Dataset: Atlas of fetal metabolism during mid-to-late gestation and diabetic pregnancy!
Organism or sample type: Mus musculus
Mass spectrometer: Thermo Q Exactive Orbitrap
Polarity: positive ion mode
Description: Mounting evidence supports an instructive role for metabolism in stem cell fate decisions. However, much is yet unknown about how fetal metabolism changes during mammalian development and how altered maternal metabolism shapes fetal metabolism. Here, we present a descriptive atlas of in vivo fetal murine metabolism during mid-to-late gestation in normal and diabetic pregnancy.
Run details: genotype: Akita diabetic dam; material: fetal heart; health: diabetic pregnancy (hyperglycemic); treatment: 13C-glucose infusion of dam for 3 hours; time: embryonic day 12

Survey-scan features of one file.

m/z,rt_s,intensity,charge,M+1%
498.2790,357,5.1e4,-,-
119.0489,357,4.2e4,-,-
224.0910,357,2.2e4,-,-
225.0863,357,1.9e4,-,-
116.0774,360,2.1e5,-,-
343.2328,360,1.4e5,1,18
198.0885,360,1.3e5,-,-
254.1227,360,1.2e5,-,-
260.1962,360,5.6e4,-,-
350.1003,360,4.8e4,-,-
219.1333,360,4.4e4,-,-
253.1152,360,4.1e4,-,-
306.0800,360,3.9e4,-,-
821.5968,360,3.7e4,3,147
123.0441,360,3.5e4,-,-
387.1417,360,3.1e4,-,-
186.1234,360,2.4e4,-,-
327.0926,360,2.0e4,-,-
229.1541,363,2.0e5,-,-
445.1634,363,9.8e4,-,-
309.1467,363,9.4e4,-,-
172.1200,363,9.3e4,-,-
160.0341,363,8.6e4,-,-
226.0444,363,6.3e4,-,-
797.2470,363,5.3e4,1,65
393.1678,363,4.7e4,-,-
279.1002,363,4.2e4,-,-
116.1369,363,3.4e4,-,-
154.0261,363,3.1e4,-,-
182.0535,363,2.5e4,-,-
160.1093,366,1.7e5,-,-
117.0766,366,1.4e5,-,-
161.0916,366,1.1e5,-,-
188.0347,366,1.0e5,-,-
284.0979,366,9.4e4,-,-
369.2121,366,6.7e4,-,-
179.0634,366,3.5e4,-,-
154.0440,366,3.2e4,-,-
160.1528,369,1.3e5,-,-
117.0775,369,1.0e5,-,-
